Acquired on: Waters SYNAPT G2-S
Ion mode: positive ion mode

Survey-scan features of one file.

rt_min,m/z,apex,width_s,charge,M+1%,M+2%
11.68,283.268,4.8e2,4,-,-,-
11.68,653.417,3.6e2,6,2,90,-
11.68,179.109,3.2e2,4,-,-,-
11.68,253.218,2.6e2,6,-,-,-
11.70,293.215,5.1e2,4,-,-,-
11.70,105.034,5.0e2,5,-,-,-
11.70,265.220,2.9e2,4,-,-,-
11.70,105.955,2.8e2,10,-,-,-
11.70,289.222,2.5e2,4,-,-,-
11.70,399.168,2.4e2,4,-,-,-
11.71,229.198,5.8e2,3,-,-,-
11.71,247.209,4.7e2,3,-,-,-
11.71,329.145,4.0e2,4,-,-,-
11.71,218.159,3.6e2,5,-,-,-
11.71,441.304,3.2e2,14,-,-,-
11.71,339.351,2.9e2,11,-,-,-
11.71,173.135,2.9e2,5,-,-,-
11.71,235.210,2.3e2,16,-,-,-
11.72,263.203,5.5e2,8,-,-,-
11.72,352.348,2.8e2,4,-,-,-
11.72,579.365,2.6e2,5,-,-,-
11.73,118.079,5.7e2,9,-,-,-
11.73,556.850,5.0e2,8,-,-,-
11.73,544.354,4.7e2,9,-,-,-
11.73,214.220,4.5e2,4,-,-,-
11.73,553.813,3.0e2,7,-,-,-
11.73,567.844,2.4e2,5,-,-,-
11.74,117.071,5.6e2,6,-,-,-
11.74,534.837,4.6e2,9,-,-,-
11.74,207.177,3.6e2,9,-,-,-
11.74,159.118,3.6e2,6,-,-,-
11.74,173.084,3.4e2,6,-,-,-
11.74,217.110,4.5e2,12,-,-,-
11.74,372.354,4.2e2,6,-,-,-
11.74,160.126,4.2e2,3,-,-,-
11.74,311.204,3.1e2,13,-,-,-
11.74,183.115,2.9e2,8,-,-,-
11.74,357.243,2.7e2,9,-,-,-
11.75,342.378,5.7e2,6,-,-,-
11.75,535.337,5.5e2,3,2,34,-
11.75,265.184,2.9e2,12,-,-,-
11.75,394.337,2.5e2,2,-,-,-
11.75,964.609,2.4e2,9,1,58,-
11.76,241.073,2.7e2,9,-,-,-
11.76,1068.674,2.6e2,8,-,-,-
11.77,513.323,6.2e2,7,-,-,-
11.77,500.326,5.9e2,7,-,-,-
11.77,491.815,4.6e2,6,-,-,-
11.77,339.161,4.0e2,9,-,-,-
11.77,545.828,3.9e2,7,-,-,-
11.77,293.213,3.8e2,17,-,-,-
11.77,341.198,3.6e2,9,-,-,-
11.77,332.337,3.2e2,14,-,-,-
11.77,451.291,3.0e2,9,-,-,-
11.77,99.514,2.6e2,7,-,-,-
11.77,237.080,2.5e2,23,-,-,-
11.77,398.169,2.5e2,9,-,-,-
11.77,146.999,2.4e2,9,-,-,-
11.81,1024.644,6.0e2,8,1,54,-
11.81,273.171,4.6e2,14,-,-,-
11.81,158.098,2.8e2,37,-,-,-
11.81,245.884,2.5e2,29,-,-,-
11.82,480.284,6.0e2,11,-,-,-
11.82,920.575,4.6e2,6,1,68,-
11.82,523.812,6.1e2,8,2,49,-
11.82,491.313,5.9e2,7,-,-,-
11.82,446.783,5.6e2,6,2,84,-
11.82,512.823,5.4e2,7,-,-,-
11.82,451.182,4.5e2,7,-,-,-
11.82,458.302,4.3e2,7,-,-,-
11.82,509.789,3.8e2,6,-,-,-
11.82,106.074,3.2e2,10,-,-,-
11.82,523.345,2.6e2,8,-,-,-
11.82,102.955,2.4e2,9,-,-,-
11.84,877.549,5.1e2,4,-,-,-
11.84,423.278,3.3e2,3,-,-,-
11.84,429.303,3.2e2,10,-,-,-
11.84,605.364,3.1e2,8,-,-,-
11.84,451.283,2.5e2,10,-,-,-
11.84,941.542,2.4e2,8,-,-,-
11.86,383.115,6.1e2,6,-,-,-
11.86,393.186,6.0e2,5,-,-,-
11.86,875.527,4.5e2,4,-,-,-
11.86,957.522,3.6e2,4,-,-,-
11.86,251.096,3.6e2,16,-,-,-
11.87,219.177,6.0e2,6,-,-,-
11.87,255.139,4.3e2,5,-,-,-
11.87,897.511,3.4e2,3,-,-,-
11.88,339.164,5.6e2,12,1,33,-
11.88,457.303,5.4e2,5,-,-,-
11.88,875.536,3.9e2,3,-,-,-
11.88,478.313,3.8e2,5,-,-,-
11.88,457.773,3.8e2,7,-,-,-
11.88,312.301,3.4e2,9,-,-,-
11.88,745.469,3.1e2,5,-,-,-
11.88,823.345,2.8e2,6,-,-,-
11.88,876.553,2.5e2,3,-,-,-
11.88,327.204,2.4e2,9,-,-,-
11.90,831.504,6.0e2,4,-,-,-
11.90,215.129,4.1e2,15,-,-,-
11.90,744.465,4.0e2,12,-,-,-
11.90,818.380,3.7e2,6,-,-,-
11.90,428.379,2.9e2,5,-,-,-
11.90,413.273,2.9e2,6,-,-,-
11.90,179.037,2.8e2,14,-,-,-
11.90,963.439,5.2e2,11,-,-,-
11.90,335.225,5.0e2,8,-,-,-
11.90,853.491,4.2e2,3,-,-,-
11.90,250.182,4.2e2,4,-,-,-
11.90,708.503,3.8e2,3,-,-,-
11.90,283.268,3.7e2,18,-,-,-
11.90,372.195,3.0e2,12,-,-,-
11.90,213.151,2.6e2,13,-,-,-
11.92,209.193,3.2e2,13,-,-,-
11.92,77.039,2.9e2,8,-,-,-
11.92,708.497,2.6e2,4,1,60,-
11.92,787.479,4.4e2,5,-,-,-
11.92,263.241,4.4e2,6,-,-,-
11.92,373.190,3.4e2,4,-,-,-
11.92,81.070,3.0e2,9,-,-,-
11.92,150.103,2.9e2,3,-,-,-
11.92,369.357,2.7e2,6,-,-,-
11.92,195.032,2.5e2,5,-,-,-
11.92,175.115,2.4e2,4,-,-,-
11.92,470.393,2.4e2,27,-,-,-
11.92,253.110,2.4e2,7,-,-,-
11.93,809.463,4.0e2,3,-,-,-
11.93,395.248,3.7e2,6,-,-,-
11.93,229.145,2.9e2,7,-,-,-
11.94,235.210,4.0e2,5,-,-,-
11.94,277.184,3.9e2,5,-,-,-
11.94,621.445,3.8e2,6,-,-,-
11.94,431.344,3.4e2,7,-,-,-
11.94,282.284,3.0e2,6,-,-,-
11.95,781.405,4.3e2,5,-,-,-
11.95,140.993,2.7e2,14,-,-,-
11.95,245.232,2.4e2,8,-,-,-
11.96,326.383,4.9e2,8,-,-,-
11.96,672.421,4.4e2,10,-,-,-
11.96,225.094,3.6e2,9,-,-,-
11.96,356.303,2.8e2,11,-,-,-
12.00,293.113,3.4e2,18,-,-,-
12.00,195.103,2.8e2,9,-,-,-
12.02,628.396,6.1e2,6,1,36,-
12.02,199.075,5.0e2,7,-,-,-
12.02,205.088,4.4e2,4,-,-,-
12.02,515.369,3.7e2,3,-,-,-
12.02,93.034,3.5e2,4,-,-,-
12.02,312.330,3.4e2,9,-,-,-
12.04,356.285,5.1e2,4,-,-,-
12.04,584.366,4.2e2,6,-,-,-
12.04,330.217,4.1e2,3,-,-,-
12.04,120.058,3.9e2,5,-,-,-
12.04,233.193,3.9e2,10,-,-,-
12.04,310.315,3.8e2,15,-,-,-
12.04,133.087,3.7e2,10,-,-,-
12.04,89.060,3.1e2,4,-,-,-
12.04,209.121,3.0e2,8,-,-,-
12.04,175.100,2.3e2,14,-,-,-
12.05,353.235,6.0e2,3,-,-,-
12.05,540.343,2.6e2,5,-,-,-
12.07,291.235,3.7e2,9,-,-,-
12.07,570.481,2.6e2,12,-,-,-
12.07,550.444,2.3e2,8,-,-,-
12.08,637.479,3.2e2,14,-,-,-
12.08,369.355,2.6e2,5,-,-,-
12.08,381.189,2.5e2,11,-,-,-
12.08,219.214,2.5e2,9,-,-,-
12.08,584.496,2.3e2,2,-,-,-
12.09,251.167,4.7e2,7,-,-,-
12.09,163.099,3.1e2,6,-,-,-
12.09,393.305,2.8e2,4,-,-,-
12.09,1102.526,2.5e2,3,-,-,-
12.10,162.104,2.5e2,16,-,-,-
12.11,337.110,2.5e2,14,-,-,-
12.11,615.466,2.8e2,5,-,-,-
12.11,1123.454,2.8e2,5,1,82,-
12.12,237.225,2.7e2,9,-,-,-
12.12,251.204,2.6e2,11,-,-,-
12.12,284.335,2.6e2,13,-,-,-
12.12,579.325,3.7e2,4,-,-,-
12.12,804.509,2.9e2,8,-,-,-
12.12,752.610,2.8e2,4,-,-,-
12.13,413.272,2.9e2,6,-,-,-
12.13,149.135,2.6e2,14,-,-,-
12.14,135.082,6.2e2,2,-,-,-
12.14,848.529,3.5e2,10,-,-,-
12.14,217.198,3.0e2,2,-,-,-
12.14,177.129,2.9e2,3,-,-,-
12.14,273.170,2.8e2,3,-,-,-
12.14,123.092,2.6e2,2,-,-,-
12.14,228.272,5.6e2,18,-,-,-
12.14,255.236,4.7e2,5,-,-,-
12.14,215.131,3.6e2,5,-,-,-
12.14,451.180,3.2e2,9,-,-,-
12.14,214.256,3.1e2,10,-,-,-
12.14,229.145,3.1e2,9,-,-,-
12.14,355.230,2.9e2,2,-,-,-
12.14,113.061,2.8e2,6,-,-,-
12.14,339.167,2.6e2,3,-,-,-
12.14,441.331,2.5e2,8,-,-,-
12.14,199.182,2.4e2,17,-,-,-
12.14,218.159,2.4e2,2,-,-,-
12.15,377.172,3.0e2,5,-,-,-
12.15,760.476,2.7e2,7,-,-,-
12.15,237.152,2.7e2,2,-,-,-
12.15,182.964,2.5e2,11,-,-,-
12.15,457.278,2.5e2,5,-,-,-
12.15,590.285,4.7e2,2,1,57,-
12.15,95.086,2.9e2,36,-,-,-
12.15,177.166,2.9e2,4,-,-,-
12.16,574.308,5.6e2,3,-,-,-
12.16,289.221,2.8e2,17,-,-,-
12.16,453.216,2.3e2,8,-,-,-
12.16,761.482,2.3e2,2,-,-,-
12.16,338.347,5.8e2,23,-,-,-
12.16,431.345,4.6e2,9,-,-,-
12.16,381.092,3.6e2,6,-,-,-
12.16,285.171,3.2e2,5,-,-,-
12.16,278.223,3.1e2,4,-,-,-
12.16,191.182,2.9e2,17,-,-,-
12.16,476.176,2.5e2,3,-,-,-
12.16,121.102,2.5e2,12,-,-,-
12.17,381.088,3.1e2,5,-,-,-
12.17,134.062,3.0e2,5,-,-,-
12.17,402.365,2.6e2,14,-,-,-
12.17,357.244,2.4e2,10,-,-,-
12.18,435.206,4.0e2,6,-,-,-
12.18,393.304,3.9e2,6,-,-,-
12.21,361.244,3.8e2,5,-,-,-
12.21,584.496,2.6e2,5,-,-,-
12.22,361.241,6.1e2,8,-,-,-
12.23,200.148,3.2e2,17,-,-,-
12.23,291.237,2.9e2,3,-,-,-
12.24,445.333,3.8e2,5,-,-,-
12.24,354.290,2.8e2,9,-,-,-
12.24,96.962,2.6e2,8,-,-,-
12.24,134.072,3.4e2,7,-,-,-
12.24,183.115,2.6e2,13,-,-,-
12.24,177.131,2.4e2,3,-,-,-
12.25,136.090,5.1e2,3,-,-,-
12.25,413.270,3.8e2,6,-,-,-
12.25,228.271,3.7e2,3,-,-,-
12.25,593.955,2.3e2,5,-,-,-
12.25,165.115,5.1e2,7,-,-,-
12.25,283.086,4.1e2,5,-,-,-
12.25,273.171,4.0e2,5,-,-,-
12.25,399.286,2.9e2,3,-,-,-
12.25,97.970,2.7e2,8,-,-,-
12.25,161.084,2.5e2,18,-,-,-
12.25,297.220,4.2e2,7,-,-,-
12.25,524.372,3.9e2,4,-,-,-
12.25,546.381,3.5e2,3,-,-,-
12.25,173.082,3.2e2,14,-,-,-
12.25,190.112,3.0e2,12,-,-,-
12.25,400.262,2.9e2,2,-,-,-
12.25,310.315,2.8e2,3,-,-,-
12.25,125.083,2.6e2,17,-,-,-
12.26,623.465,2.8e2,8,-,-,-
12.27,175.100,3.8e2,2,-,-,-
12.27,615.462,3.5e2,9,-,-,-
12.27,215.129,3.5e2,14,-,-,-
12.27,317.255,3.5e2,13,-,-,-
12.27,554.488,5.3e2,5,-,-,-
12.27,281.108,3.6e2,2,-,-,-
12.27,317.115,2.6e2,5,-,-,-
12.27,313.218,2.5e2,5,-,-,-
12.27,849.532,2.4e2,3,-,-,-
12.27,125.108,2.3e2,9,-,-,-
12.29,134.071,3.9e2,3,-,-,-
12.29,327.204,2.5e2,13,-,-,-
12.29,322.185,2.3e2,5,-,-,-
12.29,114.103,2.3e2,11,-,-,-
12.30,265.256,2.6e2,9,-,-,-
12.30,716.490,2.4e2,5,-,-,-
12.30,137.966,2.4e2,3,-,-,-
12.30,228.235,4.1e2,10,-,-,-
12.30,274.193,2.8e2,3,-,-,-
12.30,219.214,2.7e2,5,-,-,-
12.30,352.107,2.3e2,3,-,-,-
12.31,181.124,5.4e2,6,-,-,-
12.31,181.111,2.9e2,3,-,-,-
12.31,405.263,2.8e2,3,-,-,-
12.31,365.212,3.7e2,6,-,-,-
12.31,135.068,3.4e2,5,-,-,-
12.31,400.258,3.1e2,3,-,-,-
12.31,293.214,2.9e2,5,-,-,-
12.31,768.471,2.5e2,1,-,-,-
12.32,329.215,4.0e2,8,-,-,-
12.32,237.225,3.7e2,12,-,-,-
12.32,818.380,3.5e2,4,-,-,-
12.32,293.112,3.0e2,9,-,-,-
12.32,628.439,3.0e2,8,-,-,-
12.32,480.839,3.0e2,3,-,-,-
12.32,162.104,2.9e2,15,-,-,-
12.32,672.462,2.7e2,4,-,-,-
12.32,123.118,2.6e2,7,-,-,-
12.32,340.400,5.8e2,6,-,-,-
12.32,490.222,4.7e2,2,-,-,-
12.32,752.599,3.8e2,6,-,-,-
12.32,245.883,3.3e2,4,-,-,-
12.32,105.071,3.0e2,7,-,-,-
12.32,279.236,2.6e2,8,-,-,-
12.33,388.400,5.4e2,2,-,-,-
12.33,480.345,5.3e2,3,-,-,-
12.33,352.345,4.9e2,20,1,36,-
12.33,471.830,4.1e2,2,2,43,-
12.33,724.449,3.9e2,4,-,-,-
12.33,767.471,3.7e2,3,-,-,-
12.33,356.304,3.4e2,2,-,-,-
12.33,502.357,3.4e2,3,-,-,-
12.33,354.291,3.2e2,2,-,-,-
12.33,247.246,3.0e2,9,-,-,-
12.33,430.396,2.7e2,15,-,-,-
12.33,313.221,2.4e2,3,-,-,-
12.33,214.219,5.6e2,4,-,-,-
12.33,236.172,5.3e2,5,-,-,-
12.33,579.355,3.4e2,4,-,-,-
12.33,326.221,3.1e2,13,-,-,-
12.33,163.097,2.9e2,5,-,-,-
12.33,140.120,2.6e2,6,-,-,-
12.33,341.200,2.5e2,17,-,-,-
12.33,189.116,2.4e2,2,-,-,-
12.34,457.297,4.9e2,16,-,-,-
12.34,707.465,4.7e2,4,-,-,-
12.34,576.120,4.4e2,1,-,-,-
12.34,121.103,3.0e2,5,-,-,-
12.34,705.522,3.0e2,5,-,-,-
12.34,593.446,2.8e2,6,-,-,-
12.34,96.961,2.7e2,11,-,-,-
12.34,685.486,2.6e2,6,-,-,-
12.34,386.406,2.5e2,4,3,71,-
12.34,723.444,6.2e2,4,-,-,-
12.34,378.265,4.3e2,5,-,-,-
12.34,449.813,4.1e2,4,-,-,-
12.34,601.444,3.3e2,3,-,-,-
12.34,593.453,3.3e2,8,-,-,-
12.34,227.131,2.7e2,3,-,-,-
12.34,152.119,2.6e2,9,-,-,-
12.36,81.070,3.0e2,10,-,-,-
12.36,437.214,2.4e2,4,-,-,-
12.36,91.055,2.3e2,2,-,-,-
12.36,149.134,2.3e2,9,-,-,-
12.37,663.441,4.5e2,9,-,-,-
12.37,337.110,3.5e2,6,-,-,-
12.37,279.236,3.0e2,38,-,-,-
12.37,618.153,2.9e2,5,-,-,-
12.37,135.118,2.9e2,41,-,-,-
12.37,677.196,2.5e2,3,-,-,-
12.37,458.330,2.4e2,8,-,-,-
12.37,633.167,5.7e2,2,-,-,-
12.37,295.194,5.7e2,3,-,-,-
12.37,593.341,5.4e2,2,-,-,-
12.37,609.312,3.4e2,8,-,-,-
12.37,357.247,3.0e2,10,-,-,-
12.38,597.431,5.7e2,6,-,-,-
12.38,243.887,5.0e2,8,-,-,-
12.38,378.269,4.9e2,6,-,-,-
12.38,281.105,4.7e2,9,-,-,-
12.38,394.239,3.7e2,2,-,-,-
12.38,641.458,3.6e2,4,-,-,-
12.38,648.205,3.4e2,5,-,-,-
12.38,233.075,3.3e2,4,-,-,-
12.38,379.270,3.2e2,4,-,-,-
12.38,898.626,2.9e2,2,-,-,-
12.38,236.168,2.8e2,7,-,-,-
12.38,373.191,2.6e2,8,-,-,-
12.38,855.601,4.3e2,4,-,-,-
12.38,661.195,4.0e2,6,-,-,-
12.38,285.100,4.0e2,8,-,-,-
12.38,297.218,2.6e2,6,-,-,-
12.38,319.231,2.3e2,11,-,-,-
12.39,355.075,2.4e2,19,-,-,-
12.40,823.327,5.2e2,4,-,-,-
12.40,237.188,4.2e2,5,-,-,-
12.40,811.586,3.7e2,5,-,-,-
12.40,565.360,3.3e2,6,-,-,-
12.40,350.260,2.8e2,9,-,-,-
12.40,620.420,2.6e2,4,-,-,-
12.40,299.205,2.5e2,6,-,-,-
12.41,553.403,5.1e2,6,-,-,-
12.41,427.311,4.0e2,6,-,-,-
12.41,619.417,3.8e2,5,-,-,-
12.41,214.256,3.5e2,9,-,-,-
12.41,209.193,3.0e2,15,-,-,-
12.41,140.120,2.7e2,7,-,-,-
12.41,457.288,2.6e2,5,-,-,-
12.44,149.083,4.7e2,13,-,-,-
12.44,139.099,2.6e2,8,-,-,-
12.46,509.378,5.0e2,5,-,-,-
12.46,579.438,3.0e2,12,2,83,-
12.47,575.387,5.6e2,6,-,-,-
12.48,479.279,3.9e2,10,-,-,-
12.48,281.252,2.9e2,9,-,-,-
12.48,271.156,2.7e2,10,-,-,-
12.48,543.289,6.0e2,4,-,-,-
12.48,470.393,4.8e2,8,-,-,-
12.48,527.313,4.7e2,4,-,-,-
12.48,439.353,2.9e2,3,-,-,-
12.48,488.371,2.8e2,9,-,-,-
